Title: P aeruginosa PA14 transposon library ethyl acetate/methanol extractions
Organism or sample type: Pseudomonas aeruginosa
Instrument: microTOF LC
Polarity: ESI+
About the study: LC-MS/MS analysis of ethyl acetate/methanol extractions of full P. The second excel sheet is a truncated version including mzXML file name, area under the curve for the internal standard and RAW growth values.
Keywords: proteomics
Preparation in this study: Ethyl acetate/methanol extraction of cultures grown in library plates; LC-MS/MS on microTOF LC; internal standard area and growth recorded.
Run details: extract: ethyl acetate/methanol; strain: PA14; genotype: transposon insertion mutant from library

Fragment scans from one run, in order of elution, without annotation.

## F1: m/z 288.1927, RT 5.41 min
strong (>30%): 175.062 186.055 286.175 288.196
medium (5-30%): 130.070 146.054 184.072 188.074 189.073 197.094

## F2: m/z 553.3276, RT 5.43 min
strong (>30%): 357.184 407.274 553.336
medium (5-30%): 169.045 211.125 358.185 385.224 408.266 409.291 410.300

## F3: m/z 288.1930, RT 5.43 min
strong (>30%): 175.064 186.055 286.181 288.194
medium (5-30%): 147.065 158.063 176.065 187.060 188.069 202.083

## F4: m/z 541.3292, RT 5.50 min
strong (>30%): 225.147 357.185 395.276 541.332
medium (5-30%): 211.129 314.187 371.199 396.267 397.277 497.259

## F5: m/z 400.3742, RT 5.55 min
strong (>30%): 311.290
medium (5-30%): 95.089 288.260 298.248 312.308 382.351 397.365 398.365
weak (<5%): 169.016

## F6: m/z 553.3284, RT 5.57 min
strong (>30%): 211.131 357.187 407.275 408.276 409.290 553.326
medium (5-30%): 129.105 187.057 270.187 297.267

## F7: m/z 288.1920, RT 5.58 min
strong (>30%): 286.178 288.195
medium (5-30%): 147.065 175.064 186.053 187.059 188.067 189.074 202.083 268.168

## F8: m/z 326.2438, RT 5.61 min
strong (>30%): 326.245
medium (5-30%): 118.068 159.066 172.071 184.074 185.082 186.093
weak (<5%): 181.092 222.102 246.106

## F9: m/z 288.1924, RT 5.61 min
strong (>30%): 175.061 186.057 286.180 288.192
medium (5-30%): 146.060 147.068 177.083 188.066 190.083 200.059

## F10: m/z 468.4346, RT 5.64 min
strong (>30%): 311.297 368.348 369.360 468.440
medium (5-30%): 102.091 109.102 312.299 328.322 369.450 370.360

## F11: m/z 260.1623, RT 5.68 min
strong (>30%): 260.165
medium (5-30%): 146.070 147.065 175.070 186.049 188.063 190.076
weak (<5%): 202.083

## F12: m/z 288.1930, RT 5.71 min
strong (>30%): 175.062 286.181 288.194
medium (5-30%): 146.057 147.064 179.116 186.052 187.059 188.066 213.103

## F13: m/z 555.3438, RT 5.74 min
strong (>30%): 211.129 357.185 409.292 555.347
medium (5-30%): 187.056 212.138 239.161 340.323 385.215 410.298

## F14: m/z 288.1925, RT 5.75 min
strong (>30%): 186.053 286.181
medium (5-30%): 135.113 146.059 175.065 187.050 188.068 200.068 201.069 244.100

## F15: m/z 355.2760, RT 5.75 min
strong (>30%): 172.072 186.087 353.258
medium (5-30%): 159.063 161.114 176.109 184.072 209.130 210.145 331.225

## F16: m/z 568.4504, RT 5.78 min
strong (>30%): 311.297 368.351
medium (5-30%): 102.090 312.298 369.355 394.362 395.372 568.455
weak (<5%): 354.749 422.293

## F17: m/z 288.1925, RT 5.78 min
strong (>30%): 175.063 186.054
medium (5-30%): 146.060 174.051 188.070 197.076 198.098 214.072 217.105 286.179

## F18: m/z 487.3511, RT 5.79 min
strong (>30%): 111.115 195.095 219.176 231.141 313.171 325.312 387.279 409.349 457.353 484.358

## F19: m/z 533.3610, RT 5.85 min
strong (>30%): 153.126 163.146 171.135 181.157 199.169
medium (5-30%): 69.059 111.117 121.100 135.115 182.164

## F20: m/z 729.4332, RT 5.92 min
strong (>30%): 315.103 437.319 729.437
medium (5-30%): 187.059 239.158 316.109 333.119 438.336 531.274 583.374

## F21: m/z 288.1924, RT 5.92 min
strong (>30%): 286.181 288.195
medium (5-30%): 132.047 147.067 174.053 175.060 176.060 186.049 189.069 216.100

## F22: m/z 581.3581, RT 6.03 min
strong (>30%): 435.306 581.363
medium (5-30%): 169.050 187.059 211.144 237.148 239.954 299.190 358.181 385.224

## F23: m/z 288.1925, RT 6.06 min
strong (>30%): 175.062 186.051 188.064 286.179 288.191
medium (5-30%): 146.057 176.066 185.068 187.056 189.084

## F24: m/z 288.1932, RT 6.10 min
strong (>30%): 186.055 288.197
medium (5-30%): 146.059 147.073 156.065 157.086 175.062 188.069 258.170 286.172

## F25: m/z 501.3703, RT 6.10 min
strong (>30%): 501.372
medium (5-30%): 121.100 219.194 226.953 244.139 300.200 333.374 377.382 411.220 499.491

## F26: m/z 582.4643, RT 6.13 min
strong (>30%): 311.298 368.352
medium (5-30%): 123.114 239.162 369.355 385.215 386.223 435.312 565.353 570.975

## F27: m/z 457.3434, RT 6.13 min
strong (>30%): 457.349
medium (5-30%): 204.091 217.067 245.186 295.098 357.287 419.248 434.140 454.373
weak (<5%): 219.223

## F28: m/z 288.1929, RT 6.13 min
strong (>30%): 175.064 186.054 288.193
medium (5-30%): 146.060 147.074 176.069 177.066 188.068 189.079 286.184

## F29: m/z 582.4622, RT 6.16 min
strong (>30%): 311.292 368.353
medium (5-30%): 102.088 111.122 239.155 317.188 369.358 385.221 394.365 435.309

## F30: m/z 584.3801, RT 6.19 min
strong (>30%): 368.348 584.383
medium (5-30%): 155.095 289.171 311.295 312.301 369.360 386.225 581.359 582.384

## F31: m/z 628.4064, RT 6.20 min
strong (>30%): 628.412
medium (5-30%): 185.077 287.201 352.196 355.181 377.214 411.285 435.243 520.245 545.440

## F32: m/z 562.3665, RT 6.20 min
strong (>30%): 562.372
medium (5-30%): 124.085 165.128 199.161 233.141 317.290 455.310 519.257 559.296 560.292

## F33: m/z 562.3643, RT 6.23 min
strong (>30%): 144.081 153.125 199.167 273.098 311.189 514.476 514.606 519.260 519.941 560.452

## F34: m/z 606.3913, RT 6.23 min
strong (>30%): 606.398
medium (5-30%): 133.112 166.088 239.234 261.149 376.195 507.200 519.243 603.312 603.449

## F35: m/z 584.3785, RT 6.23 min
strong (>30%): 584.382
medium (5-30%): 169.042 173.135 226.944 239.173 368.363 370.345 437.329 438.327 443.299

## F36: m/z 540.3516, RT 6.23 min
strong (>30%): 497.275 540.357
medium (5-30%): 219.100 229.162 241.210 414.381 419.196 457.340 490.712 498.296

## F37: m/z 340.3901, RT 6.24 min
strong (>30%): 340.393
medium (5-30%): 109.102 170.137 175.066 229.158 282.200 325.162

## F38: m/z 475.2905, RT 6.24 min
strong (>30%): 251.047 252.051 307.109 363.170
medium (5-30%): 147.119 253.054 308.119 325.122 381.181 472.375

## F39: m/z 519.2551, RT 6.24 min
strong (>30%): 519.259
medium (5-30%): 230.182 271.132 307.105 309.112 331.318 333.188 363.172 504.218 517.357

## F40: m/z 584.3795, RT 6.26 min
strong (>30%): 584.385
medium (5-30%): 437.320 519.259
weak (<5%): 368.355 369.339 385.211 386.230 485.360 518.836 582.363

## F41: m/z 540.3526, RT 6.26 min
strong (>30%): 497.278 498.283 540.357
medium (5-30%): 226.944 287.169 289.160 360.656 413.317 441.208 442.208

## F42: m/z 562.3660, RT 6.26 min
strong (>30%): 562.368
medium (5-30%): 519.271 520.266 529.357
weak (<5%): 166.088 182.157 188.107 301.162 343.246 559.413

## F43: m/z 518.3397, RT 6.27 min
strong (>30%): 307.108 518.342
medium (5-30%): 169.191 251.053 275.981 363.176 364.173 420.232
weak (<5%): 252.041 349.212

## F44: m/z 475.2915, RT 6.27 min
strong (>30%): 251.047 307.106 363.168
medium (5-30%): 148.118 252.054 308.114 325.127 326.117 364.168 473.455

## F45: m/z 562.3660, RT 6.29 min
strong (>30%): 562.369
medium (5-30%): 519.261 559.413
weak (<5%): 111.041 133.090 144.073 177.120 520.249 542.460 560.406

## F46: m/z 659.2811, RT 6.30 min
strong (>30%): 659.287
medium (5-30%): 108.092 142.076 186.214 308.159 365.697 375.230 411.246 435.189 657.410

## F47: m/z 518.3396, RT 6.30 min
strong (>30%): 518.342
medium (5-30%): 85.110 245.216 286.164 307.105 313.215 354.292 363.165 515.396 516.389

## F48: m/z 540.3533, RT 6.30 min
strong (>30%): 497.277 540.356
medium (5-30%): 85.092 237.109 260.170 441.213 497.418 498.278 511.197
weak (<5%): 443.231

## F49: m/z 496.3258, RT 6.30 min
strong (>30%): 496.327
medium (5-30%): 110.069 163.070 183.061 289.202 326.208 340.323 404.987 441.210 442.211

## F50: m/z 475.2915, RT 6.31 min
strong (>30%): 251.045 307.110 363.172
medium (5-30%): 252.044 308.118 364.182 365.173 427.260 437.212 472.394

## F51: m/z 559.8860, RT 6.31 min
strong (>30%): 111.088 163.148 177.120 181.162 283.282 399.261 440.043 511.500 519.256 520.259

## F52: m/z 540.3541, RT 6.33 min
strong (>30%): 540.357
medium (5-30%): 441.206 497.277 498.287
weak (<5%): 230.162 242.161 273.118 428.037 454.670 517.333

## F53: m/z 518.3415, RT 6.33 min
strong (>30%): 518.341
medium (5-30%): 251.045 307.110 363.172 515.393 516.391
weak (<5%): 80.053 87.043 171.061 482.428

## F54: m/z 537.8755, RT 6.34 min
strong (>30%): 441.213 497.274 498.279
medium (5-30%): 89.059 419.221 442.211 496.332 519.415 528.564 535.236

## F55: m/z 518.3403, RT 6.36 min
strong (>30%): 518.348
medium (5-30%): 144.073 307.110 308.104 363.170 515.397 516.396
weak (<5%): 85.098 251.047 515.755

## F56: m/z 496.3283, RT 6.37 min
strong (>30%): 496.331
medium (5-30%): 441.223
weak (<5%): 87.037 264.175 287.147 292.257 299.162 381.790 386.162 455.242

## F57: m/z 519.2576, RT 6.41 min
strong (>30%): 519.262
medium (5-30%): 173.119 179.099 251.046 307.109 419.235 499.449 507.602 515.386 516.391

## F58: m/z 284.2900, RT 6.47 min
strong (>30%): 69.070 102.094 121.099 162.054 163.143 165.062 175.061 184.080 186.050 210.218

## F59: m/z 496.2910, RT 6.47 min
strong (>30%): 496.288
medium (5-30%): 71.081 217.104 221.085 284.291 301.216 314.197 381.267 494.374 494.551

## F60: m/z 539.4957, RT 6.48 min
strong (>30%): 496.291 497.291
medium (5-30%): 81.072 153.128 181.154 247.240 248.239 257.245 265.254 275.253

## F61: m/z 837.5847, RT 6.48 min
strong (>30%): 837.591
medium (5-30%): 250.182 301.212 319.143 368.409 371.215 455.277 554.257 579.418 807.979

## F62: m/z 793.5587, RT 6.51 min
strong (>30%): 793.563
medium (5-30%): 276.171 284.302 368.416 414.276
weak (<5%): 243.203 409.231 428.248 682.355 789.567

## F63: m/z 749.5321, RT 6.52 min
strong (>30%): 749.539
medium (5-30%): 289.191 339.277 381.292 393.360 549.773
weak (<5%): 240.230 368.340 384.385 553.246

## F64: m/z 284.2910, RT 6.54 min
strong (>30%): 226.098 284.293
medium (5-30%): 186.055 282.164
weak (<5%): 95.083 123.079 133.082 149.122 210.089 242.243

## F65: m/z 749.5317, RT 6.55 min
strong (>30%): 749.543
medium (5-30%): 368.343 369.353 385.242 386.232
weak (<5%): 241.140 269.234 381.299 432.308 464.303

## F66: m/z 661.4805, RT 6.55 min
strong (>30%): 661.485
medium (5-30%): 217.104 284.293 306.266 316.110 376.267 381.299 437.292
weak (<5%): 350.105 399.312

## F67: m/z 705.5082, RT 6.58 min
strong (>30%): 705.509
medium (5-30%): 645.953
weak (<5%): 226.933 314.208 316.098 341.381 413.263 492.277 673.374 702.413

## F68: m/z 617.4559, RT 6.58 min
strong (>30%): 617.458
medium (5-30%): 258.148 327.221
weak (<5%): 114.084 286.179 297.180 332.267 333.244 386.800 615.317

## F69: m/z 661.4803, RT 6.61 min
strong (>30%): 661.484
weak (<5%): 270.172 298.225 302.246 375.278 379.215 381.316 385.210 435.308 659.331

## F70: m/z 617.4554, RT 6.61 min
strong (>30%): 617.457
weak (<5%): 157.054 286.182 315.237 327.225 410.070 428.657 497.426 517.383 577.556

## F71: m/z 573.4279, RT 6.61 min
strong (>30%): 573.431
medium (5-30%): 286.175
weak (<5%): 206.107 219.137 228.174 312.178 315.226 351.215 533.367 553.741

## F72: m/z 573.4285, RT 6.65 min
strong (>30%): 573.432
weak (<5%): 123.114 165.095 200.068 202.110 239.175 286.176 316.326 460.316 491.305

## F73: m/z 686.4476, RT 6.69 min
strong (>30%): 158.961 204.099 210.117 350.356 385.250 387.240 560.377 567.476 616.807 668.193

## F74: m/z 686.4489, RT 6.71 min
strong (>30%): 385.235 686.447
medium (5-30%): 170.020 218.100 286.177 301.205 314.220 327.222 348.270 580.732

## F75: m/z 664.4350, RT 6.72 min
strong (>30%): 664.436
medium (5-30%): 126.124 144.078 177.110 188.106 228.155 286.182 305.201 311.290 386.224

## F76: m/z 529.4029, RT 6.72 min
strong (>30%): 529.406
medium (5-30%): 146.023 181.049 196.119 488.152 496.332 527.389
weak (<5%): 138.137 170.112 526.324

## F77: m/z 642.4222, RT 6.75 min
strong (>30%): 642.430
medium (5-30%): 283.262
weak (<5%): 89.059 167.091 179.124 188.106 255.229 256.227 284.263 286.175

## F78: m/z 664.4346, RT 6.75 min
strong (>30%): 664.444
medium (5-30%): 144.073 260.160 283.298 287.168 311.298 385.236 479.228 551.494 647.626

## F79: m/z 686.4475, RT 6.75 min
strong (>30%): 686.449
weak (<5%): 144.077 147.088 177.099 221.133 287.114 377.208 479.409 620.453 643.479

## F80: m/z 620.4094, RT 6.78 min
strong (>30%): 620.412
medium (5-30%): 144.073
weak (<5%): 133.085 166.087 188.098 283.171 417.188 433.834 567.446 617.375

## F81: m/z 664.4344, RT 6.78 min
strong (>30%): 664.443
weak (<5%): 89.047 188.098 190.158 300.222 311.301 338.327 597.068 598.947 657.347

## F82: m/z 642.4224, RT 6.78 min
strong (>30%): 642.428
medium (5-30%): 283.263 284.264
weak (<5%): 155.095 177.105 221.133 255.227 286.181 288.196 311.298

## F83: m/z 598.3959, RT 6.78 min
strong (>30%): 598.401
weak (<5%): 89.059 188.107 221.133 274.173 286.176 309.246 349.164 377.223 465.225

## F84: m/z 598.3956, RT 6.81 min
strong (>30%): 598.401
weak (<5%): 89.059 157.038 166.088 172.105 177.125 258.170 557.154 596.297 596.555

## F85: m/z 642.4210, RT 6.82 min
strong (>30%): 642.430
medium (5-30%): 283.264 311.297
weak (<5%): 89.059 255.229 284.268 342.668 437.294 595.124 640.596

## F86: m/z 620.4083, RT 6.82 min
strong (>30%): 620.416
weak (<5%): 118.054 133.087 158.961 178.111 210.118 260.161 421.248 542.506 588.363

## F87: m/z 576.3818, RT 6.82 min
strong (>30%): 576.387
weak (<5%): 188.107 194.126 195.095 331.178 467.373 521.861 537.311 564.005 573.318

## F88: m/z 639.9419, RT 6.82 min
strong (>30%): 283.262 311.289
medium (5-30%): 81.072 171.070 175.095 255.233 261.167 342.255 543.828 598.191

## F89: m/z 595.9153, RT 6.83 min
strong (>30%): 144.074 177.115 203.154 297.303 300.278 385.399 480.109 513.377 549.417 566.294

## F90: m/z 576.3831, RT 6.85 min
strong (>30%): 576.387
weak (<5%): 237.168 290.245 378.200 415.381 537.309 557.455 570.458 573.294 574.420

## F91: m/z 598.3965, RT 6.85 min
strong (>30%): 598.403
weak (<5%): 166.088 226.951 287.126 429.332 443.004 498.281 531.869 538.653 596.305

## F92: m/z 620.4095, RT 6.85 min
strong (>30%): 620.416
weak (<5%): 90.976 133.090 175.095 260.161 352.376 364.225 442.333 537.337 617.454

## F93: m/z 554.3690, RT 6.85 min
strong (>30%): 554.374
weak (<5%): 177.108 313.171 323.245 368.336 546.224 550.628 551.406 552.404 552.831

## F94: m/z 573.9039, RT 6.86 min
strong (>30%): 80.054 96.093 133.080 221.140 221.228 253.034 318.314 535.211 569.301 570.427

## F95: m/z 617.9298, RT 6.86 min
strong (>30%): 112.119 145.085 148.095 166.088 216.166 216.926 226.954 260.161 283.175 444.454

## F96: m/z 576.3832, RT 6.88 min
strong (>30%): 576.391
weak (<5%): 112.058 123.115 156.074 178.111 333.167 508.364 555.050 573.294 573.451

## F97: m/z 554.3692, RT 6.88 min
strong (>30%): 554.374
weak (<5%): 133.083 221.144 232.111 239.126 299.340 313.273 333.177 381.829 419.223

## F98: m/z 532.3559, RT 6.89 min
strong (>30%): 532.363
weak (<5%): 158.962 287.148 318.325 329.245 419.223 421.222 455.325 469.346 516.691

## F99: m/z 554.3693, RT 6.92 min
strong (>30%): 554.373
weak (<5%): 146.093 296.325 308.138 530.091 535.993 551.439 551.636 552.419 552.654

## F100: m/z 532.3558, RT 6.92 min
strong (>30%): 532.358
weak (<5%): 159.114 172.112 197.038 219.169 329.232 416.850 420.842 497.342 529.064
